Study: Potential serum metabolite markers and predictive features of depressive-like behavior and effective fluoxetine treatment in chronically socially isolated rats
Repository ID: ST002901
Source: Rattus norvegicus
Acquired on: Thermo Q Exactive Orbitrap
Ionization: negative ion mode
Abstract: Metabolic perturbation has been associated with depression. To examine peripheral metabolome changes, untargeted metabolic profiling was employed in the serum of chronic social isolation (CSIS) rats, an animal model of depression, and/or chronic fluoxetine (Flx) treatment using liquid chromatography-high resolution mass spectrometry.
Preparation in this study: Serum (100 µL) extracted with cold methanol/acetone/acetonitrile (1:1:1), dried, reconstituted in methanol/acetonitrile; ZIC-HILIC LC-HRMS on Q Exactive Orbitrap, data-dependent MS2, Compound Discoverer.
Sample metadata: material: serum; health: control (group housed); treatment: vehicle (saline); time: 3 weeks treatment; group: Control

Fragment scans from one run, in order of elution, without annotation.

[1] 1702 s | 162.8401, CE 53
• 51.439 <10>
• 53.713 <9>
• 77.998 <11>
• 80.774 <13>
• 80.982 <12>
• 162.840 <100>

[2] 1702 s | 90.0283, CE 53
• 52.340 <8>
• 67.413 <8>
• 90.028 <100>

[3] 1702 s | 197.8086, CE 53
• 56.508 <5>
• 56.515 <5>
• 58.209 <6>
• 58.466 <5>
• 62.853 <6>
• 160.843 <39>
• 161.544 <7>
• 162.840 <100>
• 197.808 <33>

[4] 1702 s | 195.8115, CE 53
• 68.036 <7>
• 93.002 <7>
• 160.843 <100>
• 195.812 <49>

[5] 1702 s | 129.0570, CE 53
• 57.080 <83>
• 84.943 <100>
• 94.713 <89>
• 99.983 <100>
• 105.669 <86>

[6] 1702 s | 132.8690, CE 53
• 56.008 <25>
• 64.031 <29>
• 97.996 <28>
• 132.869 <100>

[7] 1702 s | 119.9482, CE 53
• 56.311 <7>
• 57.246 <8>
• 60.282 <7>
• 61.988 <100>
• 62.028 <7>
• 63.526 <8>
• 68.266 <7>
• 68.875 <8>
• 80.494 <8>
• 86.341 <8>
• 95.809 <10>

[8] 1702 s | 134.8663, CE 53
• 51.158 <18>
• 76.692 <23>
• 87.187 <22>
• 88.715 <19>
• 97.701 <20>
• 108.952 <20>
• 118.515 <19>
• 129.860 <23>
• 134.867 <100>

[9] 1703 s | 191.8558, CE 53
• 53.204 <59>
• 53.596 <61>
• 61.989 <100>
• 63.784 <72>
• 68.520 <70>
• 76.760 <94>
• 92.703 <72>
• 111.745 <74>
• 127.844 <78>

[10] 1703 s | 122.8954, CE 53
• 50.077 <81>
• 51.943 <77>
• 57.758 <83>
• 74.428 <100>
• 76.284 <92>

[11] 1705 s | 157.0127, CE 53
• 89.025 <100>
• 108.907 <48>
• 136.024 <55>
• 147.135 <53>

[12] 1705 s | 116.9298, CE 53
• 80.079 <20>
• 80.946 <22>
• 99.927 <100>
• 116.930 <92>

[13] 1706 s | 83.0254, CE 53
• 50.617 <39>
• 51.181 <27>
• 53.791 <31>
• 55.389 <40>
• 58.339 <38>
• 76.354 <33>
• 83.026 <100>

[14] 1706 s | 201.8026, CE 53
• 52.390 <35>
• 66.527 <40>
• 87.701 <36>
• 88.960 <42>
• 92.656 <41>
• 146.404 <49>
• 164.837 <100>
• 201.801 <71>

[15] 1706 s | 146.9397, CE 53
• 61.988 <100>
• 89.025 <7>
• 118.941 <4>
• 134.008 <4>

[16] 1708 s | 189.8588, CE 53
• 56.059 <10>
• 61.988 <100>
• 135.893 <10>
• 143.866 <91>
• 161.877 <54>

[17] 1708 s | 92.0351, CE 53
• 56.049 <16>
• 86.973 <16>
• 92.035 <100>

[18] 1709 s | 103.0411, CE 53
• 53.568 <76>
• 57.035 <100>
• 72.043 <82>

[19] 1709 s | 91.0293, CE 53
• 56.426 <54>
• 74.066 <52>
• 87.471 <54>
• 91.029 <100>

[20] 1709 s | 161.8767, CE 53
• 59.764 <77>
• 65.535 <76>
• 67.108 <100>
• 122.120 <90>

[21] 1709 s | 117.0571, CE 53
• 73.030 <29>
• 85.870 <24>
• 99.927 <100>

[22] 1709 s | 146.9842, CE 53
• 61.900 <4>
• 61.988 <100>
• 88.875 <4>
• 89.025 <6>

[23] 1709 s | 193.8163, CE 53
• 88.697 <73>
• 97.170 <62>
• 112.204 <89>
• 156.717 <66>
• 158.849 <100>
• 167.540 <71>

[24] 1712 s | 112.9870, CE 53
• 62.438 <12>
• 68.996 <100>
• 70.400 <14>
• 80.030 <12>

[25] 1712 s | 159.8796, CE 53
• 113.943 <49>
• 141.870 <100>
• 152.931 <48>
• 159.881 <67>

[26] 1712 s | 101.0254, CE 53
• 50.930 <73>
• 54.423 <71>
• 60.897 <83>
• 61.721 <100>
• 63.616 <84>

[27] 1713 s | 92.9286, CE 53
• 50.598 <49>
• 53.778 <49>
• 58.522 <55>
• 60.911 <55>
• 65.014 <100>
• 65.596 <52>
• 66.220 <53>

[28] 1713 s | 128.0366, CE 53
• 56.394 <87>
• 70.849 <100>
• 85.411 <91>
• 128.036 <90>

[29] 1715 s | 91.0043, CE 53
• 52.004 <70>
• 57.949 <77>
• 59.048 <61>
• 60.934 <90>
• 72.062 <75>
• 78.892 <76>
• 79.980 <90>
• 83.962 <100>
• 88.004 <81>

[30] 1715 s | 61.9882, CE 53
• 61.988 <100>
